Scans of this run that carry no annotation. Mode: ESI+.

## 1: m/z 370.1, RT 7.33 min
LARGE (> 15 %): [370.1,370.0,368.1,352.1,296.7,291.9,268.1,259.0,235.9,230.1,221.7,207.8,202.9,202.8,192.8,186.8,174.9,166.8,138.6,124.9,102.0,89.1]

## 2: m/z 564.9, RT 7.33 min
LARGE (> 15 %): [565.0,564.9,562.2,547.9,496.3,446.8,441.7,425.8,403.4,402.9,400.0,355.0,340.9,334.2,332.3,270.1,245.9,226.8,196.0,184.9,183.9,164.9]

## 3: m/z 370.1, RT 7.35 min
LARGE (> 15 %): [370.1,370.1,368.1,359.6,354.0,330.0,324.1,324.1,313.0,306.9,289.9,206.0,181.0,162.9,158.8,156.0,147.6,130.9,128.9,117.6,111.0,55.5]

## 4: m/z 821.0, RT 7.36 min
LARGE (> 15 %): [183.9]
SMALL (≤ 15 %): [821.0,818.9,694.2,631.1,576.3,520.7,488.8,467.9,406.8,379.0,366.8,353.0,349.9,325.0,229.9,185.9,184.9,162.8,162.1,143.9,87.1]

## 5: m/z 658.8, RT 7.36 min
LARGE (> 15 %): [658.8,530.0,458.0,432.8,416.9,409.9,403.4,396.4,385.8,380.8,375.9,344.4,326.6,322.9,302.0,266.9,226.0,210.9,201.5,183.9,178.9,130.1]

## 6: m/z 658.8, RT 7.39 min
LARGE (> 15 %): [658.9,658.8,587.4,543.5,532.9,520.7,514.0,490.6,470.8,461.4,432.8,402.4,376.9,322.9,312.0,267.9,262.9,188.1,183.9,155.1,149.0,125.0]

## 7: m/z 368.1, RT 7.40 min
LARGE (> 15 %): [368.1,306.0,295.8,256.1,255.1,248.9,234.9,227.8,203.2,184.0,173.0,162.8,159.0,158.0,148.0,144.9,144.0,128.6,121.0,111.2,107.0,105.0]

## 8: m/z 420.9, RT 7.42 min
LARGE (> 15 %): [420.9,342.9,338.9,327.0,284.7,264.1,237.0,223.9,210.9,175.0,161.0,156.9,152.9,149.0,134.9,132.1,123.0,122.7,107.0,83.0,78.9,53.4]

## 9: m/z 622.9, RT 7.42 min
LARGE (> 15 %): [622.9,610.7,606.8,605.9,604.9,517.9,407.3,368.0,349.8,316.9,293.9,290.4,262.8,259.0,257.0,206.0,183.9,178.9,132.9,107.0,106.0,95.0]

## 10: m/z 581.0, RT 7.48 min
LARGE (> 15 %): [340.9,303.0,302.0]
SMALL (≤ 15 %): [581.0,580.9,535.8,498.4,430.0,407.6,386.5,355.4,340.8,333.8,326.9,323.0,317.3,290.1,274.0,248.9,236.9,133.0,97.3]

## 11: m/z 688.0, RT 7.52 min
LARGE (> 15 %): [687.9,535.8,408.9,404.9,404.0,353.0,340.9,326.0,325.9,311.0,296.9,292.4,260.0,237.0,229.1,183.9,175.1,171.0,171.0,168.9,158.5,137.9]

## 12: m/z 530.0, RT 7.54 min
LARGE (> 15 %): [530.0,529.9,511.4,437.0,403.0,360.6,303.4,301.0,285.0,282.9,280.5,258.8,253.8,229.0,228.0,225.9,223.0,219.0,218.9,188.8,152.8,125.0]

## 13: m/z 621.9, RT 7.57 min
LARGE (> 15 %): [621.9,572.7,564.8,561.9,405.4,400.9,391.5,390.4,378.3,366.0,351.8,317.9,259.0,241.0,226.8,183.9,172.0,168.2,167.0,165.0,147.0,48.0]

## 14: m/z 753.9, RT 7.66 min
LARGE (> 15 %): [753.9,420.9,375.0,361.0,183.9,167.9]
SMALL (≤ 15 %): [688.6,675.7,564.1,563.1,443.9,440.0,421.9,392.0,362.0,335.0,195.9,184.9,170.9,136.0,124.8,123.3]

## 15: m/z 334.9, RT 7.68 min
LARGE (> 15 %): [223.9,194.9]
SMALL (≤ 15 %): [307.0,263.1,237.4,225.0,215.7,212.6,195.9,194.0,191.7,175.4,160.9,152.0,151.6,139.4,136.0,125.1,105.8,100.7,62.5,46.9]

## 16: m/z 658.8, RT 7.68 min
LARGE (> 15 %): [658.8,658.4,607.8,590.8,579.0,546.8,518.5,432.8,353.0,317.9,306.0,288.7,280.9,278.8,268.9,267.1,266.9,183.9,158.9,105.3,103.9,67.7]

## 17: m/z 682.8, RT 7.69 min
LARGE (> 15 %): [678.9,624.9,618.9,558.7,464.0,437.4,431.9,398.9,386.8,381.8,371.3,354.0,353.0,350.0,320.9,307.0,279.0,275.9,231.5,183.9,113.0,96.0]

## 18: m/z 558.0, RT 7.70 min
LARGE (> 15 %): [558.0,340.9,256.1]
SMALL (≤ 15 %): [548.4,523.8,466.0,465.0,464.0,413.0,402.4,377.2,341.9,321.0,269.4,257.1,254.2,240.3,227.2,226.8,140.0,123.5,119.0]

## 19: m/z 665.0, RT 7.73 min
LARGE (> 15 %): [353.0,336.0,334.9,333.0,183.9]
SMALL (≤ 15 %): [664.9,662.4,601.9,480.8,469.4,366.4,366.0,352.9,347.9,335.0,331.6,329.7,269.4,256.6,179.0,163.0,105.3]

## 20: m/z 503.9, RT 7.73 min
LARGE (> 15 %): [504.0,503.9,501.0,464.9,444.0,339.7,318.9,286.9,286.0,256.9,253.9,245.0,235.9,223.0,202.4,200.0,158.3,145.0,123.9,123.0,110.7,100.9]

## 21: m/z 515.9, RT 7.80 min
LARGE (> 15 %): [515.9,514.2,466.9,460.9,455.9,411.8,403.9,388.9,352.8,266.9,265.9,264.1,255.7,236.9,236.9,234.9,220.0,207.9,178.0,137.0,69.3,61.7]

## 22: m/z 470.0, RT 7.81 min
LARGE (> 15 %): [470.0,435.9,412.0,391.0,374.9,352.9,333.9,325.0,311.0,291.7,284.0,283.6,283.0,274.9,262.9,253.4,181.0,165.0,152.4,147.0,125.9,55.8]

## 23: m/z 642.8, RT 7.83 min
LARGE (> 15 %): [642.9,578.9,559.9,514.0,475.9,459.0,435.4,417.9,400.0,390.5,389.5,364.8,345.9,342.9,334.9,320.0,305.0,298.0,289.4,270.0,246.9,221.9]

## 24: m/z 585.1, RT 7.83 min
LARGE (> 15 %): [420.9,304.0]
SMALL (≤ 15 %): [583.0,471.8,463.0,428.9,428.0,404.9,360.9,359.9,343.0,311.9,305.0,221.0,211.0,185.8,159.9,153.0,151.0,135.0,116.8,99.3]

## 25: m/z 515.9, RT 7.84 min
LARGE (> 15 %): [515.9,511.1,489.9,472.9,457.0,455.9,425.4,422.0,405.9,362.9,302.9,283.9,265.9,255.9,247.9,234.9,202.0,193.0,184.9,163.0,157.4,99.0]

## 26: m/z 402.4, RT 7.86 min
LARGE (> 15 %): [402.4,400.9,379.0,364.9,360.9,347.9,342.9,341.9,340.9,300.3,275.9,254.1,252.8,183.9,179.0,162.9,153.9,152.9,151.7,110.0,104.0,64.3]

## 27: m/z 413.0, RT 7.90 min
LARGE (> 15 %): [413.0,363.0,350.9,340.9,338.9,319.9,315.9,310.9,190.4,183.9,172.1,170.9,168.6,161.0,158.9,153.4,151.9,151.0,149.0,124.9,119.6,112.4]

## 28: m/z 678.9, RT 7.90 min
LARGE (> 15 %): [678.9,676.9,676.8,641.9,604.8,361.0,336.0,330.0,283.9,183.9,176.9,169.1,140.6,129.9,123.0]
SMALL (≤ 15 %): [558.8,530.2,421.9,407.9,313.0,185.1,179.0]

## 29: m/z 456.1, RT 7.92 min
LARGE (> 15 %): [456.1,284.0,283.0,200.0]
SMALL (≤ 15 %): [404.9,340.9,288.9,285.0,261.4,253.4,251.9,218.0,217.0,216.0,201.0,179.9,174.5,122.9,120.7,93.2,53.3,48.0]

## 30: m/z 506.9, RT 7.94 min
LARGE (> 15 %): [507.0,506.9,505.0,504.9,503.9,446.9,394.9,391.9,334.9,316.9,238.9,235.9,234.9,220.0,219.0,196.9,190.9,180.9,178.9,128.0,122.0,105.0]

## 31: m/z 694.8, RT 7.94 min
LARGE (> 15 %): [694.8,658.8,654.4,601.9,535.1,528.1,431.9,366.1,339.0,335.0,330.8,324.9,288.7,249.9,195.9,195.4,187.0,185.9,184.9,183.9,139.0,95.7]

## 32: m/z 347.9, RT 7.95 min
LARGE (> 15 %): [347.9,335.9,334.9,326.9,324.9,317.9,316.9,278.7,237.9,234.9,219.1,219.0,214.9,199.6,179.0,174.9,148.9,133.0,122.9,119.0,90.7,78.4]

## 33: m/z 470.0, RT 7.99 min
LARGE (> 15 %): [470.0,284.0,283.0,144.0]
SMALL (≤ 15 %): [468.1,430.0,411.0,340.1,324.8,320.4,299.9,223.0,221.9,189.9,181.8,172.0,171.0,167.9,155.0,149.0,122.0,71.6]

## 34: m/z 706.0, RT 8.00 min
LARGE (> 15 %): [183.9]
SMALL (≤ 15 %): [703.9,672.4,667.0,572.0,496.0,462.8,437.9,421.9,420.9,407.9,371.9,349.0,343.9,343.9,341.9,340.0,325.0,258.0,175.5,164.5,134.8]

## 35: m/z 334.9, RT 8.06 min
LARGE (> 15 %): [331.9,330.9,312.9,295.0,294.9,289.0,274.9,259.9,246.9,231.9,223.9,204.9,198.9,179.0,167.9,164.9,161.0,134.0,121.0,119.0,117.0,103.7]

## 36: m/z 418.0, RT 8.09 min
LARGE (> 15 %): [342.9,339.5,324.1,321.0,304.9,295.0,284.9,268.1,239.0,238.9,236.2,220.9,212.8,180.8,161.0,161.0,153.0,148.0,147.0,118.8,107.5,49.5]

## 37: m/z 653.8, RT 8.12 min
LARGE (> 15 %): [637.8,636.8,580.8,524.8,377.6,342.9,339.0,334.9,264.9,250.2,226.9,154.9]
SMALL (≤ 15 %): [581.8,550.9,351.9,336.0,308.7,246.9,219.7,213.5,204.9,143.9]

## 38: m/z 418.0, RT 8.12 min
LARGE (> 15 %): [418.0,383.7,345.0,342.9,340.9,316.9,305.9,295.0,290.8,283.9,282.0,265.4,260.0,227.0,226.6,211.0,183.9,161.0,147.0,147.0,146.0,125.3]

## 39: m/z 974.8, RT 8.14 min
LARGE (> 15 %): [779.3,708.8,678.9,658.8,642.8,589.9,587.0,586.9,535.9,493.5,490.9,462.0,461.0,406.9,405.4,382.0,339.0,334.9,319.0,316.9,308.9,104.0]

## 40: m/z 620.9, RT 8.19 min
LARGE (> 15 %): [620.9,618.9,562.9,560.9,514.8,456.9,454.4,448.9,421.0,402.9,339.0,322.4,320.9,274.9,226.8,218.4,176.9,175.0,167.0,150.0,128.8,95.0]

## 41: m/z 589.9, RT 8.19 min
LARGE (> 15 %): [589.9,589.8,587.9,586.9,586.9,586.9,532.8,530.9,529.9,413.3,392.0,340.9,298.5,286.9,252.7,251.9,243.9,234.9,202.9,192.9,122.9,122.3]

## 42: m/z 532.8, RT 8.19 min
LARGE (> 15 %): [532.9,532.8,530.9,530.0,515.8,514.8,511.8,495.9,473.0,393.0,384.0,346.9,339.4,269.4,261.4,250.9,246.3,245.8,225.8,204.0,197.0,163.0]

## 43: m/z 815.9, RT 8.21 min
LARGE (> 15 %): [815.9,183.9]
SMALL (≤ 15 %): [815.9,815.9,813.8,777.0,756.9,754.9,753.9,506.0,476.9,431.0,409.9,392.9,368.0,225.0,203.9,184.9,151.7,140.0,124.9,96.2]

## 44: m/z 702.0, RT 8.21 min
LARGE (> 15 %): [325.0,268.0,183.9]
SMALL (≤ 15 %): [701.9,659.8,658.8,658.7,656.8,464.0,419.0,413.5,401.0,378.0,373.0,359.0,340.0,338.9,321.0,226.8,219.1,144.0,141.1]

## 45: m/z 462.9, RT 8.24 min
LARGE (> 15 %): [462.9,443.0,422.0,421.0,353.0,334.9,327.0,322.0,307.9,289.0,249.9,246.5,221.0,214.8,212.0,206.9,177.0,148.8,136.2,112.4,103.0,66.5]

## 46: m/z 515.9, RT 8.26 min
LARGE (> 15 %): [515.9,455.9,403.9,343.9,265.9,247.9,202.0]
SMALL (≤ 15 %): [516.0,512.9,456.9,397.9,390.4,321.9,298.9,266.9,257.0,230.9,229.9,220.0,181.9,158.4,109.0]

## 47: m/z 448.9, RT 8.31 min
LARGE (> 15 %): [447.0,447.0,446.9,381.0,351.9,350.0,312.9,303.0,251.9,249.9,202.9,197.0,192.9,184.9,183.9,182.9,172.0,164.9,155.7,147.9,135.0,72.1]

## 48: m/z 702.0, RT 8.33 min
LARGE (> 15 %): [701.9,698.9,698.9,563.1,561.1,496.9,364.0,360.6,346.9,339.0,325.0,183.9,111.0,93.0]
SMALL (≤ 15 %): [700.3,478.1,417.0,336.8,335.2,301.0,294.7,108.9]

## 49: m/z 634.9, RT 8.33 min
LARGE (> 15 %): [634.9,634.9,632.9,632.8,631.9,580.8,574.9,464.0,422.0,402.4,390.0,377.0,353.0,317.0,308.7,307.9,269.9,222.9,206.4,171.0,78.6,66.5]

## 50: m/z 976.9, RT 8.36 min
LARGE (> 15 %): [976.8,843.0,820.9,619.9,618.9,604.0,382.0,381.0,365.4]
SMALL (≤ 15 %): [789.9,770.0,734.9,717.9,620.9,602.9,588.9,570.7,506.0,496.9,382.9,327.0,323.9]

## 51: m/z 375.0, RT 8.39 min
LARGE (> 15 %): [358.9,330.9,316.7,312.9,295.0,288.9,262.9,250.8,240.9,239.9,222.9,198.0,185.0,183.9,169.0,161.8,159.0,157.0,156.9,53.3,53.2,47.0]

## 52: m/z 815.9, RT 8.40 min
LARGE (> 15 %): [183.9]
SMALL (≤ 15 %): [816.0,815.9,815.9,813.8,761.9,760.9,757.9,756.9,755.9,755.9,754.9,751.9,696.0,456.8,431.0,184.9,138.4,129.1,127.7,86.0,85.1]

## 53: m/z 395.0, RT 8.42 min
LARGE (> 15 %): [392.9,364.9,360.9,347.9,328.9,323.0,297.0,251.0,249.0,211.0,199.0,195.9,195.0,183.9,140.6,137.0,136.8,124.9,110.0,109.0,104.0,51.1]

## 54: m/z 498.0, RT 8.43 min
LARGE (> 15 %): [498.0,496.0,495.7,439.0,368.7,341.0,338.3,335.0,312.0,311.0,302.9,284.0,283.9,283.0,270.9,233.0,201.7,200.4,168.8,140.0,128.4,96.0]

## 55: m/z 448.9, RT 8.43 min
LARGE (> 15 %): [448.9,448.9,446.9,446.0,445.9,431.9,418.9,343.9,335.9,327.0,279.1,264.9,260.5,210.5,177.0,138.4,137.9,134.9,124.9,119.0,107.9,91.0]

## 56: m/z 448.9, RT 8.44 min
LARGE (> 15 %): [446.9,418.8,403.0,385.0,381.0,348.9,340.9,323.0,314.9,305.0,275.5,267.9,262.9,259.2,253.4,235.5,228.0,193.0,189.0,180.8,128.8,109.0]

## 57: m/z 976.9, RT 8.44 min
LARGE (> 15 %): [706.2,622.9,620.9,619.9,619.0,618.9,382.0,381.0,380.8]
SMALL (≤ 15 %): [797.9,785.6,615.9,552.8,520.0,431.7,381.1,334.6,328.9,316.8,304.9,183.9,163.0]

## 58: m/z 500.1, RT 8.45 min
LARGE (> 15 %): [311.0,284.0,283.0]
SMALL (≤ 15 %): [500.1,500.1,498.1,498.0,497.9,453.9,445.1,345.0,339.9,312.0,274.9,255.1,249.0,234.9,168.1,158.8,150.9,98.9,97.0]

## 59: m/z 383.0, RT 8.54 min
LARGE (> 15 %): [366.0,326.0,226.0,225.0,209.0,201.0,199.0,197.0,194.8,191.0,187.0,185.0,184.0,172.0,169.0,157.0,155.0,145.0,142.0,121.0,109.0,107.0]

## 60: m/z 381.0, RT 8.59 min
LARGE (> 15 %): [352.0,251.0,239.0,237.0,221.0,213.0,211.0,211.0,201.0,199.0,197.0,185.0,182.0,170.9,169.0,144.0,136.9,123.0,111.0,107.0,95.0,58.0]

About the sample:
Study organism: Bryozoans and Tunicates
Instrument: maXis
Study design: Benthic interaction samples (mostly bryozoans and tunicates) were collected from ARMS plates in Moorea.
Preparation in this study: Extracted with ethyl acetate and methanol; UPLC-MS/MS on a Bruker maXis qTOF.
Method: UPLC-MS/MS qTOF maXis
Extract: ethyl acetate and methanol
Setting: ARMS plates, Moorea, Pacific Ocean
Study: Moorea Interactions 2014 UPLC-MS/MS qTOF Maxis
Tags: Test complete submission
Repository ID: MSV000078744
